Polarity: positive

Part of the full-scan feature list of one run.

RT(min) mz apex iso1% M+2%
1.33 130.088 2.2e1 - -
1.33 101.024 1.8e1 - -
1.34 161.091 6.6e1 - -
1.34 136.062 6.6e1 - -
1.34 386.023 4.9e1 - -
1.34 189.040 3.1e1 - -
1.34 365.094 4.5e1 - -
1.34 124.039 3.9e1 - -
1.34 338.095 1.8e1 - -
1.35 130.968 1.9e1 - -
1.36 451.044 3.3e1 - -
1.36 127.043 1.4e1 - -
1.39 246.977 1.6e1 - -
1.40 113.963 2.0e1 - -
1.40 189.038 1.6e1 - -
1.40 134.040 1.6e1 - -
1.41 317.921 1.3e1 - -
1.42 453.975 1.9e1 - -
1.43 104.053 4.7e1 - -
1.44 113.966 2.3e1 - -
1.46 307.077 2.0e1 - -
1.48 462.977 2.7e1 - -
1.48 544.061 1.6e1 - -
1.49 461.969 2.0e1 - -
1.50 141.018 4.3e1 - -
1.51 449.968 5.1e1 - -
1.51 263.959 3.2e1 - -
1.51 125.023 2.9e1 - -
1.51 113.024 4.4e1 - -
1.51 143.035 3.8e1 - -
1.51 185.003 1.6e1 - -
1.51 130.972 1.5e1 - -
1.52 440.980 4.5e1 - -
1.52 405.984 4.4e1 - -
1.52 451.990 2.2e1 - -
1.52 140.006 2.0e1 - -
1.53 589.069 2.0e1 - -
1.54 157.013 5.2e1 - -
1.55 439.996 4.5e1 - -
1.55 407.022 2.4e1 - -
1.55 436.982 1.4e1 - -
1.56 111.006 6.1e1 - -
1.56 439.988 3.9e1 - -
1.56 261.055 3.5e1 - -
1.56 391.979 3.0e1 - -
1.56 442.974 2.6e1 - -
1.56 230.990 5.6e1 - -
1.56 335.945 3.3e1 - -
1.56 201.958 3.3e1 - -
1.56 409.014 2.9e1 - -
1.56 147.032 2.7e1 - -
1.56 287.977 2.2e1 - -
1.56 189.042 1.8e1 - -
1.56 130.965 1.4e1 - -
1.56 246.963 1.4e1 - -
1.57 263.954 3.2e1 - -
1.57 451.984 1.7e1 - -
1.57 392.975 1.3e1 - -
1.58 175.110 1.4e1 - -
1.59 365.101 2.6e1 - -
1.59 169.016 1.7e1 - -
1.62 229.157 3.6e1 - -
1.64 128.950 2.4e1 - -
1.65 261.061 3.3e1 - -
1.65 117.939 1.3e1 - -
1.68 228.966 3.4e1 - -
1.68 130.970 2.4e1 - -
1.68 277.031 1.6e1 - -
1.69 673.179 3.4e1 - -
1.69 228.969 3.4e1 - -
1.69 143.960 1.5e1 - -
1.70 153.043 1.7e1 - -
1.70 568.125 1.7e1 - -
1.70 365.105 1.7e1 - -
1.70 211.964 1.5e1 - -
1.70 104.105 1.4e1 - -
1.71 348.070 3.9e1 - -
1.71 277.036 1.7e1 - -
1.73 346.126 2.5e1 - -
1.74 256.129 2.0e1 - -
1.75 143.038 1.4e1 - -
1.76 158.960 3.8e1 - -
1.76 170.080 2.7e1 - -
1.77 128.950 2.7e1 - -
1.78 124.049 4.9e1 - -
1.78 148.062 2.5e1 - -
1.78 524.184 1.7e1 - -
1.78 364.064 1.4e1 - -
1.78 160.110 1.4e1 - -
1.79 166.060 6.4e1 - -
1.79 152.059 2.8e1 - -
1.80 696.075 5.2e1 - -
1.80 121.065 4.5e1 - -
1.80 313.570 2.7e1 - -
1.81 538.127 5.3e1 - -
1.81 391.006 1.4e1 - -
1.82 172.060 1.8e1 - -
1.83 158.964 4.6e1 - -
1.83 673.177 1.6e1 - -
1.84 267.059 2.0e1 - -
1.87 524.192 2.2e1 - -
1.87 205.120 2.2e1 - -
1.87 594.164 1.7e1 - -
1.88 355.071 5.8e1 - -
1.88 290.978 2.8e1 - -
1.88 356.081 1.6e1 - -
1.89 229.153 6.2e1 - -
1.89 666.069 5.7e1 - -
1.89 119.050 5.3e1 - -
1.89 189.956 4.1e1 - -
1.89 298.563 4.0e1 - -
1.89 219.133 3.9e1 - -
1.89 486.116 1.6e1 - -
1.89 667.082 2.6e1 - -
1.90 229.156 5.5e1 - -
1.90 130.971 2.8e1 - -
1.91 217.952 3.0e1 - -
1.91 221.088 2.4e1 - -
1.92 241.153 5.7e1 - -
1.92 247.127 3.7e1 - -
1.92 279.103 1.7e1 - -
1.92 142.048 1.5e1 - -
1.92 187.107 1.3e1 - -
1.93 189.123 4.1e1 - -
1.94 233.150 3.5e1 - -
1.94 139.019 1.6e1 - -
1.96 133.105 5.2e1 - -
1.96 613.149 2.4e1 - -
1.98 247.130 2.8e1 - -
1.98 121.063 2.1e1 - -
2.00 219.134 4.7e1 - -
2.00 130.969 3.0e1 - -
2.01 311.123 3.8e1 - -
2.03 233.150 4.3e1 - -
2.04 116.069 3.9e1 - -
2.04 364.063 1.3e1 - -
2.05 261.058 2.8e1 - -
2.05 447.199 1.9e1 - -
2.06 193.127 1.5e1 - -
2.08 186.078 2.6e1 - -
2.09 116.071 2.0e1 - -
2.11 143.118 1.8e1 - -
2.11 141.960 4.5e1 14 -
2.12 246.140 3.0e1 - -
2.13 184.062 3.3e1 - -
2.13 186.955 1.4e1 - -
2.14 111.019 1.5e1 - -
2.15 113.963 4.5e1 - -
2.16 130.967 3.7e1 - -
2.17 123.044 1.7e1 - -
2.18 128.951 3.8e1 - -
2.18 478.100 3.6e1 - -
2.19 111.023 1.5e1 - -
2.20 481.103 2.9e1 - -
2.20 203.080 2.6e1 - -
2.20 259.072 1.3e1 - -
2.21 128.954 3.7e1 - -
2.22 568.127 6.5e1 - -
2.25 307.082 1.6e1 - -
2.26 201.113 1.4e1 - -
2.27 491.195 2.8e1 - -
2.27 399.129 1.3e1 - -
2.27 203.138 6.6e1 - -
2.27 160.075 6.5e1 - -
2.27 330.105 1.3e1 - -
2.31 325.090 2.7e1 - -
2.33 189.120 4.4e1 - -
2.33 388.213 2.9e1 - -
2.33 109.030 1.4e1 - -
2.34 283.130 5.7e1 - -
2.35 145.932 1.5e1 - -
2.37 179.048 4.1e1 - -
2.37 243.050 1.4e1 - -
2.38 162.022 1.7e1 - -
2.40 318.167 2.5e1 - -
2.40 139.021 1.3e1 - -
2.42 130.967 4.3e1 - -
2.42 535.126 2.6e1 - -
2.42 459.211 2.2e1 - -
2.43 186.954 2.5e1 - -
2.44 114.972 1.6e1 - -
2.44 169.049 4.3e1 - -
2.44 187.060 3.0e1 - -
2.46 138.054 1.8e1 - -
2.46 322.091 1.3e1 - -
2.50 128.952 4.2e1 - -
2.52 116.073 2.7e1 - -
2.52 180.086 1.6e1 - -
2.55 103.053 4.8e1 - -
2.55 322.207 2.9e1 - -
2.55 107.047 2.6e1 - -
2.56 434.157 4.8e1 - -
2.56 338.101 3.7e1 - -
2.56 452.166 2.9e1 - -
2.60 137.059 4.6e1 - -
2.61 368.092 5.7e1 - -
2.61 114.971 1.3e1 - -
2.64 141.960 3.2e1 - -
2.64 317.179 2.8e1 - -
2.65 169.048 2.7e1 - -
